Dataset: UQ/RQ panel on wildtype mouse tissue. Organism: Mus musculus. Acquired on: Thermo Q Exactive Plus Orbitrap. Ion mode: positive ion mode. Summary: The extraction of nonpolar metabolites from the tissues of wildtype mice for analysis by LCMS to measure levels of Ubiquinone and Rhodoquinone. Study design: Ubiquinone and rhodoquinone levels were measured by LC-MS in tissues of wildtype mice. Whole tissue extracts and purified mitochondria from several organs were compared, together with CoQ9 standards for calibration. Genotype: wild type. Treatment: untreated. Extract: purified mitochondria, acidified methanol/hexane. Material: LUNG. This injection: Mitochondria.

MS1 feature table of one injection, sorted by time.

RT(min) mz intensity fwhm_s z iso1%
8.20 682.482 1.7e4 3 - -
8.20 744.589 1.7e4 2 - -
8.20 619.426 1.6e4 2 - -
8.20 918.701 1.6e4 3 - -
8.20 858.657 1.5e4 1 - -
8.20 892.685 1.7e4 12 - -
8.20 877.805 1.5e4 4 - -
8.20 757.464 1.4e4 3 - -
8.20 938.711 1.4e4 1 - -
8.20 639.606 1.8e4 4 - -
8.20 717.557 1.6e4 10 - -
8.20 791.549 1.6e4 2 - -
8.20 721.498 1.5e4 13 - -
8.20 661.505 2.3e4 7 - -
8.20 874.786 2.1e4 10 - -
8.20 909.825 1.7e4 1 - -
8.21 614.491 2.3e4 1 - -
8.21 792.595 2.2e4 1 - -
8.21 911.270 1.6e4 2 - -
8.21 719.552 1.6e4 2 - -
8.21 791.559 1.5e4 2 - -
8.21 619.437 1.4e4 8 - -
8.21 677.485 1.5e4 4 - -
8.21 836.586 1.4e4 6 - -
8.21 892.674 1.4e4 2 - -
8.21 872.747 2.0e4 3 - -
8.21 686.529 1.9e4 1 - -
8.21 882.774 1.6e4 1 - -
8.21 909.657 1.6e4 1 - -
8.22 904.841 3.2e4 2 - -
8.22 913.707 2.0e4 6 - -
8.22 855.741 1.5e4 7 - -
8.22 818.836 1.9e4 10 - -
8.22 744.580 1.6e4 5 - -
8.22 633.638 1.6e4 4 - -
8.22 870.712 2.3e4 8 - -
8.22 835.572 2.2e4 11 - -
8.22 649.445 2.0e4 6 - -
8.22 909.799 2.0e4 1 - -
8.22 937.701 1.5e4 1 - -
8.22 939.722 1.4e4 2 - -
8.22 648.470 1.4e4 2 - -
8.22 690.529 1.8e4 2 - -
8.22 912.715 1.7e4 5 - -
8.23 900.810 1.4e4 1 - -
8.24 686.424 2.9e4 3 - -
8.24 710.510 2.0e4 33 - -
8.24 693.482 1.4e4 2 - -
8.25 601.470 2.0e4 8 - -
8.25 910.793 1.9e4 2 - -
8.25 864.645 1.4e4 3 - -
8.25 686.544 2.2e4 3 - -
8.25 823.793 1.8e4 7 - -
8.25 737.550 3.7e4 114 - -
8.25 682.479 1.6e4 1 - -
8.25 751.516 1.5e4 1 - -
8.25 705.503 1.5e4 1 - -
8.25 749.542 1.4e4 17 - -
8.26 905.834 2.1e4 3 - -
8.26 731.489 1.9e4 4 - -
8.27 673.526 1.6e4 1 - -
8.27 907.632 1.8e4 2 - -
8.27 605.413 1.7e4 2 - -
8.27 751.529 1.6e4 7 - -
8.27 791.544 1.5e4 2 - -
8.27 837.585 1.5e4 2 - -
8.27 693.469 1.4e4 2 - -
8.27 789.608 1.4e4 6 - -
8.27 686.532 2.5e4 1 - -
8.27 732.557 2.4e4 8 1 65
8.27 913.720 1.7e4 2 - -
8.27 677.488 1.6e4 3 - -
8.27 841.683 1.4e4 5 - -
8.28 666.466 1.5e4 5 - -
8.28 661.500 2.1e4 1 - -
8.28 924.767 1.9e4 2 - -
8.28 605.421 1.5e4 2 - -
8.28 750.525 2.2e4 19 - -
8.28 788.612 1.9e4 5 - -
8.28 883.676 1.9e4 5 - -
8.28 918.693 1.5e4 5 - -
8.28 929.190 1.4e4 8 - -
8.28 907.650 1.4e4 1 - -
8.28 967.729 1.4e4 1 - -
8.28 934.890 1.5e4 1 - -
8.29 659.513 1.6e4 6 - -
8.29 775.577 1.6e4 5 - -
8.29 686.545 2.0e4 1 - -
8.29 792.578 2.1e4 1 - -
8.29 703.541 1.4e4 2 - -
8.29 958.888 2.0e4 8 - -
8.29 948.283 1.5e4 12 1 92
8.30 614.485 3.0e4 13 - -
8.30 885.695 2.1e4 7 - -
8.30 842.677 1.5e4 8 - -
8.30 775.587 1.6e4 4 - -
8.30 633.638 1.4e4 5 - -
8.31 631.550 3.4e4 22 1 20
8.31 956.878 2.0e4 9 1 68
8.31 746.561 1.8e4 8 - -
